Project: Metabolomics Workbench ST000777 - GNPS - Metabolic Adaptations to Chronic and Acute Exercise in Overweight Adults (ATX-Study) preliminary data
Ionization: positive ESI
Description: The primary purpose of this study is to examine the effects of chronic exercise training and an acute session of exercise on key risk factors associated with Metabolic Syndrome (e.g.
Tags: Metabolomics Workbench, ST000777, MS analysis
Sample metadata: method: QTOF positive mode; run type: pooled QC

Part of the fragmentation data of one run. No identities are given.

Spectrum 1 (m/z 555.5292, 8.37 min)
large (above 50% of base peak): m/z 537.5240	313.2697
medium (10-50%): m/z 285.2359
small (below 10%): m/z 538.5341	538.5095	537.5491	285.2435	71.0890	57.0757

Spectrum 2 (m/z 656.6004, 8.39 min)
large (above 50% of base peak): m/z 551.4923
medium (10-50%): m/z 550.4914	411.3387	410.3333	385.3207	384.3192	383.3106	382.3033	381.3003	357.2886	356.2880
small (below 10%): m/z 549.4863	523.4545	469.4171	441.3867	440.3803	439.3680	438.3642	409.3268	355.2861	265.2514

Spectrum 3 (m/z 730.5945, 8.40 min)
large (above 50% of base peak): m/z 730.5933
medium (10-50%): m/z 645.5373	625.5258
small (below 10%): m/z 713.6068	713.5764	713.5490	645.5974	645.5605	625.4837	597.4877	597.4601	519.4379	513.3947	487.3780	485.3672	435.3588	435.3293	433.3365	433.3203	431.3145	409.3318	381.3113	337.2809	317.2448	315.2757	245.2260	173.1151

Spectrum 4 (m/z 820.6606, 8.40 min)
large (above 50% of base peak): m/z 820.6649
medium (10-50%): m/z 803.6389	762.5928	601.5176	523.4083	521.3881	521.3663	429.2438
small (below 10%): m/z 785.6870	785.6632	771.6248	762.5654	760.5108	760.4855	635.3887	603.5417	601.5773	577.5243	549.4980	523.3908	503.4029	497.3763	430.2356	184.0746	165.1266

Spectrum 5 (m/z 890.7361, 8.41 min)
large (above 50% of base peak): m/z 855.6924	830.5135
medium (10-50%): m/z 837.6817	830.5461	803.6340	778.6213	662.6117	575.4662	88.1131

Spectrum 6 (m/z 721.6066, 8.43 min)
large (above 50% of base peak): m/z 721.6052
medium (10-50%): m/z 661.5007	59.0636
small (below 10%): m/z 622.6219	604.6412	604.6149	586.5969	580.5422	580.5146	451.2256	404.3242	397.2671	377.2353	323.2321	321.2122	161.1346

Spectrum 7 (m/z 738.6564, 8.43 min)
large (above 50% of base peak): m/z 738.6460	310.1414	165.0901	102.1273
medium (10-50%): m/z 738.6634	703.5747	605.5369	580.5343	429.3643
small (below 10%): m/z 721.5714	580.5577	580.5167	579.5423	549.4822	74.1004

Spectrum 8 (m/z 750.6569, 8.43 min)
large (above 50% of base peak): m/z 750.6582
medium (10-50%): m/z 88.1133
small (below 10%): m/z 715.5847	547.4731	523.4778	519.4334	491.4083	425.3116	88.0755

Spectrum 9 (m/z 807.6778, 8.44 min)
large (above 50% of base peak): m/z 807.6783
small (below 10%): m/z 790.6656	772.6567	747.5927	747.5189	747.4706	746.5086	744.4777	720.5660	720.5377	646.5120	621.4904	618.5333	618.5150	592.4798	590.5228	590.4822	589.4764	579.5304	536.4401	535.4306	534.4363	534.4097	533.4052	522.4596	520.4384	519.4432	510.4190	509.4381	509.4190	508.4097	494.4309	494.4212	492.4049	491.4150	59.0630

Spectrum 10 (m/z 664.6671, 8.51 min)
large (above 50% of base peak): m/z 664.6655
medium (10-50%): m/z 646.5645	629.5522	629.5284	576.5280	495.2453	377.2549	59.0638
small (below 10%): m/z 647.4200	608.4044	608.3829	608.3608	606.6267	591.4995	591.4893	577.4187	577.3973	563.3883	552.3192	496.2897	496.2719	408.3311	407.3101	340.3521	339.2828	277.2153	135.0775	124.9723	102.1255	89.0561	88.1129

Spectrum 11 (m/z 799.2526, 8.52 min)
large (above 50% of base peak): m/z 799.2421
medium (10-50%): m/z 59.0627
small (below 10%): m/z 782.6357	781.6429	764.6305	635.6069	521.4485	392.2852	391.2745	184.0818

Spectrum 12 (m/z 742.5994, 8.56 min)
large (above 50% of base peak): m/z 519.4381
medium (10-50%): m/z 699.4846	525.3912	445.3362	184.0733	161.1318
small (below 10%): m/z 725.5660	707.4996	601.5397	525.4287	521.4617	519.4672	471.3564
